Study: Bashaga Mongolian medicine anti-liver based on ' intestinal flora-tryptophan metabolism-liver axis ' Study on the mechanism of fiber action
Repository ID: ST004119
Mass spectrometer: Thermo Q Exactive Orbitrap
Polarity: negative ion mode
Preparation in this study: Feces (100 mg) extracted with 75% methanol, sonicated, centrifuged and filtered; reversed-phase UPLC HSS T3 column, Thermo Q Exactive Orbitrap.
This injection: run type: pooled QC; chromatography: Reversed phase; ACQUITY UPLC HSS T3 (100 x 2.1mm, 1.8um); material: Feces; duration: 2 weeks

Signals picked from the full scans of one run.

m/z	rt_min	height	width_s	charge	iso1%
535.0846	8.91	5.9e4	6	-	-
246.8948	8.91	5.4e4	19	-	-
557.3146	8.91	5.1e4	13	-	-
186.8633	8.91	5.0e4	15	-	-
698.9097	8.91	4.8e4	30	-	-
216.8801	8.94	4.7e5	9	-	-
218.8759	8.94	2.5e5	11	-	-
247.8922	8.94	1.9e5	21	-	-
433.2957	8.94	1.5e5	15	-	-
220.8725	8.94	9.9e4	9	-	-
226.9087	8.94	8.0e4	45	-	-
182.9185	8.94	8.0e4	32	-	-
160.9345	8.94	4.0e4	13	-	-
153.8675	8.98	3.0e5	41	-	-
447.3116	8.98	1.4e5	13	-	-
336.2545	8.98	1.1e5	6	-	-
255.8220	8.98	1.0e5	21	-	-
308.8639	8.98	9.7e4	45	-	-
631.2121	8.98	9.1e4	9	-	-
633.2104	8.98	7.9e4	9	-	-
235.8197	8.98	7.3e4	26	-	-
249.8917	8.98	6.3e4	15	-	-
253.7935	8.98	6.1e4	6	-	-
523.3085	8.98	4.5e4	19	-	-
255.7907	8.98	3.7e4	9	-	-
259.8163	8.98	3.0e4	26	-	-
551.3439	9.01	4.5e5	11	1	30
297.1529	9.01	3.3e5	26	1	16
591.3187	9.01	3.2e5	9	1	40
431.3166	9.01	1.3e5	11	1	12
293.2487	9.01	9.6e4	17	-	-
585.4161	9.01	7.2e4	9	-	-
381.3373	9.01	6.8e4	24	-	-
492.1092	9.01	5.4e4	60	-	-
508.3722	9.01	4.6e4	26	-	-
389.2699	9.05	2.8e5	9	1	26
583.4577	9.05	2.1e5	9	-	-
146.9225	9.05	1.8e5	127	-	-
409.2961	9.05	1.2e5	9	-	-
413.2685	9.05	1.0e5	9	-	-
405.3015	9.05	8.7e4	6	-	-
668.2870	9.05	8.4e4	9	-	-
488.1554	9.05	8.3e4	9	-	-
345.2434	9.05	6.4e4	6	-	-
612.3145	9.05	5.5e4	13	-	-
163.0027	9.05	4.0e4	15	-	-
340.8547	9.05	3.9e4	19	-	-
477.3587	9.05	3.8e4	9	-	-
399.2672	9.05	3.7e4	9	-	-
477.2672	9.05	3.5e4	11	-	-
585.3521	9.09	2.5e5	9	1	28
257.2121	9.09	2.3e5	9	-	-
640.2921	9.09	1.5e5	11	1	37
511.3045	9.09	1.3e5	11	-	-
636.3492	9.09	1.2e5	9	-	-
506.3247	9.09	1.1e5	9	-	-
558.3334	9.09	8.5e4	9	-	-
163.8964	9.09	7.6e4	17	-	-
508.3401	9.09	6.5e4	11	-	-
475.3275	9.09	6.3e4	11	-	-
217.8651	9.09	5.9e4	15	-	-
225.8969	9.09	5.5e4	17	-	-
541.3170	9.09	5.1e4	19	-	-
480.2869	9.09	3.9e4	24	-	-
242.8872	9.09	3.9e4	17	-	-
424.7834	9.09	3.0e4	37	-	-
297.8272	9.09	2.6e4	9	-	-
377.2717	9.09	2.5e4	11	-	-
473.3271	9.12	2.8e5	9	-	-
401.2697	9.12	2.0e5	11	-	-
215.8680	9.12	9.9e4	24	-	-
125.8720	9.12	8.2e4	15	-	-
441.2316	9.12	7.8e4	13	-	-
324.8461	9.12	6.8e4	13	-	-
127.8690	9.12	6.3e4	21	-	-
252.9162	9.12	4.4e4	21	-	-
408.7890	9.12	3.6e4	13	-	-
349.2748	9.12	2.7e4	19	-	-
343.8934	9.12	2.3e4	24	-	-
191.1070	9.12	2.0e4	19	-	-
234.8195	9.16	3.4e5	39	-	-
297.7331	9.16	1.7e5	17	-	-
236.8167	9.16	1.3e5	39	-	-
507.3688	9.16	1.3e5	26	-	-
457.3325	9.16	9.5e4	13	-	-
482.7892	9.16	8.8e4	52	-	-
535.4004	9.16	8.3e4	24	1	37
481.2573	9.16	7.3e4	19	-	-
489.3224	9.16	6.2e4	9	-	-
701.3740	9.16	5.2e4	6	-	-
554.7188	9.16	4.9e4	39	-	-
353.8488	9.16	3.5e4	11	-	-
111.0187	9.16	3.4e4	17	-	-
189.9308	9.16	3.4e4	26	-	-
232.8584	9.16	3.3e4	24	-	-
161.8489	9.16	2.9e4	32	-	-
225.1492	9.16	2.5e4	26	-	-
375.2904	9.19	4.9e5	9	-	-
443.1738	9.19	4.6e5	13	-	-
426.1717	9.19	4.1e5	11	-	-
445.1742	9.19	2.5e5	8	-	-
325.2747	9.19	1.7e5	13	-	-
473.3636	9.19	9.7e4	24	1	35
442.1662	9.19	8.6e4	11	-	-
513.3199	9.19	7.0e4	15	-	-
627.4839	9.19	6.3e4	13	-	-
471.3106	9.19	5.5e4	11	-	-
506.3402	9.19	3.3e4	24	-	-
535.2729	9.19	3.1e4	22	-	-
232.8252	9.19	3.0e4	37	-	-
123.0075	9.19	2.9e4	19	-	-
549.3199	9.19	2.6e4	28	-	-
390.8705	9.19	2.5e4	19	-	-
715.4744	9.19	2.5e4	26	-	-
339.1997	9.19	2.4e4	21	-	-
482.1466	9.23	1.4e5	8	-	-
437.3270	9.23	9.9e4	13	1	20
507.2336	9.23	9.2e4	15	-	-
337.8612	9.23	5.4e4	41	-	-
524.2242	9.23	5.3e4	17	-	-
115.9235	9.23	4.3e4	17	-	-
161.8837	9.23	3.2e4	15	-	-
191.9277	9.23	2.4e4	34	-	-
218.8758	9.26	4.0e5	11	-	-
467.3148	9.26	2.8e5	11	1	34
532.3020	9.26	1.6e5	9	-	-
383.3168	9.26	1.4e5	19	1	30
220.8726	9.26	1.3e5	8	-	-
189.8608	9.26	1.3e5	8	-	-
338.8588	9.26	1.3e5	47	-	-
564.2396	9.26	1.3e5	9	-	-
169.8331	9.26	9.9e4	8	-	-
213.8826	9.26	9.4e4	13	-	-
258.9157	9.26	9.4e4	127	-	-
167.8359	9.26	8.7e4	11	-	-
313.1113	9.26	8.4e4	15	-	-
573.4154	9.26	7.8e4	6	-	-
116.9229	9.26	7.1e4	21	-	-
394.8906	9.26	7.0e4	67	-	-
425.2697	9.26	6.9e4	11	-	-
593.2645	9.26	6.7e4	11	-	-
229.9157	9.26	6.5e4	21	-	-
411.2208	9.26	5.8e4	11	-	-
511.2731	9.26	5.1e4	15	-	-
197.9057	9.26	4.8e4	17	-	-
145.9406	9.26	4.3e4	26	-	-
582.2331	9.30	5.2e5	9	1	43
618.2100	9.30	4.5e5	9	1	37
114.9328	9.30	4.2e5	93	-	-
135.9699	9.30	3.4e5	13	-	-
339.2152	9.30	3.3e5	15	-	-
118.8985	9.30	3.3e5	11	-	-
152.8855	9.30	1.9e5	9	-	-
138.8889	9.30	1.8e5	11	-	-
194.9051	9.30	1.8e5	11	-	-
120.8955	9.30	1.7e5	11	-	-
622.2036	9.30	1.6e5	11	-	-
589.3024	9.30	1.5e5	6	-	-
321.2435	9.30	1.3e5	9	-	-
605.4421	9.30	1.2e5	52	1	38
617.5107	9.30	1.0e5	6	-	-
134.8992	9.30	9.7e4	19	-	-
539.1717	9.30	9.4e4	13	-	-
609.2530	9.30	8.7e4	9	-	-
178.8425	9.30	7.7e4	13	-	-
151.8886	9.30	6.9e4	9	-	-
148.9691	9.30	6.8e4	9	-	-
244.8966	9.30	5.7e4	11	-	-
162.9129	9.30	5.4e4	11	-	-
249.9965	9.30	4.5e4	9	-	-
119.8987	9.30	4.0e4	22	-	-
178.8391	9.30	3.2e4	13	-	-
268.7788	9.30	2.4e4	13	-	-
466.3310	9.33	3.2e5	9	1	30
567.3323	9.33	1.4e5	13	1	47
129.9352	9.33	1.3e5	43	-	-
350.2699	9.33	1.1e5	7	-	-
390.1610	9.33	7.6e4	11	-	-
463.3430	9.33	6.0e4	15	-	-
429.3009	9.33	5.8e4	15	-	-
527.3042	9.33	4.5e4	11	-	-
157.9303	9.33	4.2e4	11	-	-
185.9254	9.33	3.6e4	39	-	-
102.9322	9.33	3.5e4	49	-	-
538.3231	9.37	3.3e5	11	-	-
415.1795	9.37	1.7e5	7	-	-
511.3051	9.37	1.2e5	9	-	-
564.3384	9.37	7.2e4	13	-	-
475.3271	9.37	6.9e4	7	-	-
264.9445	9.37	3.0e4	24	-	-
257.8565	9.37	2.8e4	43	-	-
637.4684	9.37	2.4e4	11	-	-
100.9245	9.37	2.3e4	30	-	-
594.3775	9.41	2.7e5	11	-	-
459.3118	9.41	1.7e5	11	1	34
440.1185	9.41	1.5e5	9	-	-
621.4006	9.41	1.3e5	7	-	-
671.3645	9.41	7.2e4	7	-	-
600.5201	9.41	3.3e4	34	-	-
208.8244	9.41	2.7e4	26	-	-
